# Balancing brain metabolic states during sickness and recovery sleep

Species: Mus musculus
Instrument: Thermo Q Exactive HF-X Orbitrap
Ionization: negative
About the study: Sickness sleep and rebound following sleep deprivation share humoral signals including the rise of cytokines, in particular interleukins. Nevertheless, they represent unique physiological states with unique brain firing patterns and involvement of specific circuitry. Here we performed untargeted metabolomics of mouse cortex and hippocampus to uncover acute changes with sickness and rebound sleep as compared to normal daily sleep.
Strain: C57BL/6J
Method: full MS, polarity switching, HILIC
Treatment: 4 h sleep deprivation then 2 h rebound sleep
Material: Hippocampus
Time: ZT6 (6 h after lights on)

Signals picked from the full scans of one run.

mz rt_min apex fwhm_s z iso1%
121.0294 1.96 3.8e6 7 - -
157.1233 2.00 4.1e6 7 - -
73.0295 2.00 1.9e6 11 1 3
101.0607 2.02 4.1e6 8 - -
150.0040 2.02 3.4e5 11 - -
377.1420 2.03 5.6e5 18 - -
172.9578 2.05 6.3e5 15 - -
74.9967 2.09 8.6e5 7 - -
157.1233 2.11 4.5e6 9 - -
93.0345 2.11 4.0e6 13 - -
106.0409 2.11 1.7e6 4 - -
138.0195 2.15 3.3e6 7 - -
73.0295 2.15 2.1e6 6 - -
75.0204 2.15 1.0e6 12 - -
188.9862 2.16 5.8e5 12 - -
123.9019 2.18 6.7e5 18 - -
121.0406 2.20 1.1e6 9 - -
105.9358 2.20 7.2e5 17 - -
194.8685 2.20 3.6e5 9 - -
196.8667 2.20 3.0e5 12 - -
157.1232 2.22 4.6e6 6 - -
115.0763 2.22 4.5e6 8 - -
128.0352 2.22 3.7e6 7 - -
138.0195 2.22 3.6e6 7 - -
150.0040 2.22 4.0e5 9 - -
108.9961 2.24 3.9e5 31 - -
107.9340 2.26 3.7e5 21 - -
157.1232 2.30 4.5e6 8 - -
93.0345 2.30 4.2e6 10 - -
106.0409 2.30 3.3e6 4 - -
121.0406 2.30 1.8e6 12 - -
179.0114 2.30 1.5e6 35 - -
109.0406 2.30 8.0e5 4 - -
198.9542 2.30 2.9e5 46 - -
128.0352 2.31 3.5e6 7 - -
138.0195 2.31 3.2e6 4 - -
89.0243 2.31 2.7e6 15 - -
129.0920 2.31 2.6e6 26 - -
73.0295 2.35 2.3e6 17 - -
174.0406 2.35 1.4e6 39 - -
121.0294 2.37 4.4e6 24 - -
106.0410 2.37 3.5e6 4 - -
138.0195 2.37 3.4e6 4 - -
84.0090 2.37 2.3e6 47 - -
74.9968 2.37 1.0e6 10 - -
157.1233 2.41 4.6e6 10 - -
128.0352 2.41 3.2e6 19 - -
129.0920 2.41 2.6e6 6 - -
135.9709 2.43 4.7e5 29 - -
93.0345 2.44 4.0e6 40 - -
143.1076 2.44 3.6e6 55 - -
138.0196 2.44 3.3e6 38 - -
219.1753 2.44 3.3e6 285 - -
74.9976 2.46 4.3e5 7 - -
106.0410 2.48 4.3e6 6 - -
77.0129 2.48 3.9e6 11 - -
75.0100 2.50 3.9e6 16 - -
75.0102 2.50 3.2e6 18 - -
74.9969 2.50 7.4e5 9 - -
121.0294 2.52 4.3e6 15 - -
101.0607 2.52 4.2e6 9 - -
129.0920 2.52 2.5e6 36 - -
83.0250 2.52 1.3e6 8 - -
91.0301 2.52 9.9e5 4 - -
133.0516 2.52 6.3e5 4 - -
132.0565 2.54 9.9e5 3 - -
120.0566 2.54 7.1e5 4 - -
241.2173 2.54 4.1e5 207 - -
133.0519 2.56 1.9e6 6 - -
130.0409 2.56 1.8e6 6 - -
147.0675 2.56 1.2e6 6 - -
76.9879 2.56 7.2e5 4 - -
187.0620 2.56 3.5e5 4 - -
157.1233 2.58 4.1e6 9 - -
135.9450 2.58 9.4e5 11 - -
101.0607 2.59 4.5e6 12 - -
75.0037 2.59 2.1e6 12 - -
75.0103 2.59 1.3e6 6 - -
75.0143 2.61 1.5e6 6 - -
87.0087 2.61 1.1e6 10 - -
253.2173 2.61 4.4e5 62 - -
109.0406 2.63 4.4e6 8 - -
73.0295 2.63 2.1e6 21 - -
76.9880 2.63 1.1e6 8 - -
116.9285 2.63 5.0e5 29 - -
115.0036 2.63 4.4e5 12 - -
75.0136 2.65 7.6e5 7 - -
105.0457 2.67 2.2e6 10 - -
147.0676 2.67 2.1e6 6 - -
111.0563 2.67 1.8e6 24 - -
159.0676 2.67 1.7e6 9 - -
81.0458 2.67 1.3e6 24 - -
97.0407 2.67 1.1e6 24 - -
130.9441 2.67 9.5e5 8 - -
115.9206 2.67 7.2e5 7 - -
185.0831 2.67 4.9e5 9 - -
164.0828 2.67 4.0e5 29 - -
140.0465 2.67 3.4e5 29 - -
201.0782 2.67 3.4e5 16 - -
169.0520 2.67 3.1e5 16 - -
100.0403 2.69 4.2e5 36 - -
147.0676 2.73 2.0e6 5 - -
114.9362 2.73 1.2e6 43 - -
173.0468 2.73 3.9e5 7 - -
66.0097 2.76 7.6e5 8 - -
121.0406 2.80 4.4e6 20 - -
157.1233 2.80 3.4e6 10 - -
112.9855 2.80 1.8e6 29 - -
96.9696 2.80 1.5e6 17 - -
133.0519 2.82 4.3e6 15 - -
92.0254 2.82 4.0e6 21 - -
130.0410 2.82 4.0e6 4 - -
121.0518 2.82 3.6e6 22 - -
131.0362 2.82 3.6e6 12 - -
105.0458 2.82 3.3e6 12 - -
163.0625 2.82 3.2e6 21 1 8
147.0676 2.82 3.0e6 4 - -
136.0515 2.82 3.0e6 21 - -
157.0520 2.82 2.8e6 4 1 9
248.0800 2.82 2.7e6 20 2 23
171.0677 2.82 2.7e6 4 - -
118.0410 2.82 2.6e6 13 1 7
159.0676 2.82 2.5e6 3 1 6
148.0516 2.82 2.4e6 21 - -
134.0359 2.82 2.2e6 22 - -
124.0515 2.82 1.9e6 24 - -
138.0672 2.82 1.8e6 14 - -
150.0672 2.82 1.8e6 24 - -
122.0359 2.82 1.6e6 22 - -
110.0359 2.82 1.6e6 25 - -
198.0785 2.82 1.4e6 4 - -
177.0781 2.82 1.4e6 4 - -
96.0567 2.82 1.3e6 11 - -
162.0673 2.82 1.3e6 4 - -
173.0832 2.82 1.3e6 20 - -
162.0785 2.82 1.3e6 12 - -
144.0566 2.82 1.3e6 4 - -
116.0253 2.82 1.2e6 12 - -
134.0723 2.82 1.2e6 24 - -
82.0298 2.82 1.2e6 22 - -
175.0625 2.82 1.2e6 12 - -
95.0250 2.82 1.2e6 22 - -
108.0566 2.82 1.2e6 16 - -
146.0723 2.82 1.2e6 13 - -
161.0832 2.82 1.1e6 16 - -
106.0322 2.82 1.0e6 4 - -
200.0941 2.82 9.9e5 4 - -
241.0722 2.82 9.1e5 19 - -
106.0433 2.82 9.0e5 6 - -
149.0468 2.82 8.2e5 15 - -
90.0097 2.82 8.0e5 21 - -
174.0784 2.82 7.8e5 14 - -
216.0890 2.82 6.3e5 15 - -
187.0625 2.82 6.3e5 3 - -
161.0469 2.82 5.9e5 21 - -
135.0563 2.82 5.7e5 4 - -
158.0472 2.82 5.6e5 14 - -
188.0942 2.82 5.6e5 4 - -
160.0516 2.82 5.4e5 4 - -
173.0470 2.82 5.4e5 7 - -
158.0723 2.82 4.7e5 4 - -
94.0410 2.82 3.6e5 33 - -
138.0308 2.82 3.3e5 24 - -
179.0938 2.82 3.2e5 21 - -
94.0298 2.82 3.1e5 37 - -
143.0362 2.82 3.0e5 10 - -
146.0472 2.82 3.0e5 15 - -
133.9917 2.88 1.8e6 4 - -
166.9936 2.89 1.4e6 234 - -
137.9405 2.89 1.3e6 20 - -
325.1842 2.89 1.0e6 26 - -
524.2784 2.89 1.0e6 12 1 28
239.1401 2.89 6.2e5 36 - -
279.1634 2.89 5.3e5 26 - -
462.2992 2.89 3.8e5 12 - -
157.0505 2.89 3.7e5 16 - -
293.1796 2.89 3.3e5 26 - -
275.1687 2.89 3.1e5 25 - -
135.9450 2.91 3.3e6 19 - -
265.1479 2.91 1.5e6 26 - -
135.0675 2.91 1.2e6 8 - -
311.1686 2.91 1.2e6 22 - -
190.0543 2.91 1.1e6 6 1 22
154.0873 2.91 1.0e6 34 - -
500.2785 2.91 6.9e5 8 1 26
119.0613 2.91 6.5e5 8 - -
106.0434 2.91 6.4e5 8 - -
106.0496 2.91 6.1e5 16 - -
116.9344 2.91 6.1e5 35 - -
212.0942 2.91 6.0e5 6 - -
480.3097 2.91 5.6e5 7 1 30
204.0890 2.91 5.4e5 19 - -
165.0781 2.91 5.3e5 8 - -
297.1529 2.91 4.8e5 29 - -
201.0893 2.91 4.4e5 21 - -
339.1998 2.91 4.3e5 24 - -
214.0732 2.91 3.9e5 12 - -
189.0894 2.91 3.7e5 10 - -
252.1003 2.91 3.6e5 15 - -
177.0226 2.91 3.6e5 6 - -
